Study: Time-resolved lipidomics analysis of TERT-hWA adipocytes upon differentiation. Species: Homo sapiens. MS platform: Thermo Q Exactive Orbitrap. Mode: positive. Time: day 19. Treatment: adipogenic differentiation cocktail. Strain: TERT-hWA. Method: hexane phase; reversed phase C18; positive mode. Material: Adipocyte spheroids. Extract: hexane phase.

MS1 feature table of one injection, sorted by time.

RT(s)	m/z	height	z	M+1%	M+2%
462	267.2321	2.3e4	-	-	-
465	562.4839	5.7e4	-	-	-
465	943.7006	3.2e4	-	-	-
465	414.8681	2.8e4	-	-	-
468	463.3192	5.8e4	-	-	-
468	352.2485	3.0e4	-	-	-
468	285.1311	2.5e4	-	-	-
468	317.8856	2.4e4	-	-	-
470	504.8604	5.5e4	-	-	-
470	448.4364	5.1e4	-	-	-
470	280.0971	2.5e4	-	-	-
470	252.9975	2.4e4	-	-	-
470	381.3414	2.3e4	-	-	-
473	422.2905	3.3e4	-	-	-
473	873.6226	3.1e4	-	-	-
473	288.9556	2.4e4	-	-	-
476	538.8002	5.5e4	-	-	-
476	742.7628	3.0e4	-	-	-
476	350.2179	2.3e4	-	-	-
478	648.1944	6.0e4	1	52	-
478	322.2954	2.1e4	-	-	-
481	392.3740	3.5e4	-	-	-
481	400.2335	2.3e4	-	-	-
484	516.4268	2.8e5	1	30	-
484	722.4916	2.2e5	1	50	-
484	521.3822	1.9e5	1	34	-
484	544.4581	1.7e5	1	31	-
484	677.4335	1.1e5	-	-	-
484	537.3563	6.7e4	-	-	-
484	592.5520	5.9e4	-	-	-
484	565.8194	2.3e4	-	-	-
486	328.2485	2.3e4	-	-	-
489	467.3174	2.1e5	1	26	-
489	393.3395	1.2e5	-	-	-
489	445.3353	5.4e4	-	-	-
489	393.2873	2.9e4	-	-	-
489	266.1392	2.7e4	-	-	-
489	428.4108	2.4e4	-	-	-
489	253.1427	2.2e4	-	-	-
492	490.3933	2.4e5	1	29	-
492	654.2479	1.1e5	1	51	-
492	462.1474	5.8e4	-	-	-
492	405.3345	5.4e4	-	-	-
492	483.2916	4.0e4	-	-	-
492	450.3220	3.2e4	-	-	-
492	286.2745	3.2e4	-	-	-
492	698.7920	2.5e4	-	-	-
492	552.7899	2.5e4	-	-	-
492	283.1511	2.4e4	-	-	-
492	528.7714	2.3e4	-	-	-
494	475.3791	1.7e5	1	33	-
494	331.2025	5.7e4	-	-	-
494	361.8562	2.5e4	-	-	-
494	371.1016	2.4e4	-	-	-
497	497.3611	1.7e5	1	38	-
497	513.3371	4.4e4	-	-	-
497	820.7785	2.6e4	-	-	-
500	299.2584	3.4e4	-	-	-
500	256.0624	2.2e4	-	-	-
500	430.3900	2.2e4	-	-	-
500	284.9936	1.9e4	-	-	-
503	576.4667	1.8e5	1	35	-
503	569.3641	8.7e4	-	-	-
503	585.3575	4.0e4	-	-	-
503	419.3494	2.3e4	-	-	-
503	320.2072	2.1e4	-	-	-
503	336.2384	2.0e4	-	-	-
505	569.3857	1.2e5	1	33	-
505	724.5076	1.1e5	1	47	-
505	564.4302	8.1e4	-	-	-
505	679.4497	5.7e4	-	-	-
505	696.4764	4.6e4	-	-	-
505	592.4613	4.3e4	-	-	-
505	304.2123	2.5e4	-	-	-
508	328.2484	2.5e4	-	-	-
508	466.8776	2.4e4	-	-	-
511	548.5257	6.3e4	-	-	-
511	398.8897	2.5e4	-	-	-
513	320.2436	2.2e4	-	-	-
516	394.4049	8.9e4	-	-	-
516	404.4106	4.4e4	-	-	-
516	291.8719	3.3e4	-	-	-
516	399.1786	3.0e4	-	-	-
516	563.3708	2.5e4	-	-	-
519	1194.8208	2.3e5	1	90	41
519	608.4686	2.0e5	1	39	-
519	506.4006	1.5e5	-	-	-
519	360.8510	2.9e4	-	-	-
519	283.1904	2.6e4	-	-	-
519	353.9015	2.2e4	-	-	-
521	489.8767	2.4e4	-	-	-
524	526.5321	3.0e4	-	-	-
524	565.8195	2.4e4	-	-	-
524	280.2486	2.2e4	-	-	-
527	383.3315	6.4e4	-	-	-
527	534.4532	4.8e4	-	-	-
527	481.4737	4.4e4	-	-	-
527	511.3771	3.9e4	-	-	-
527	366.2643	2.2e4	-	-	-
527	503.4559	2.2e4	-	-	-
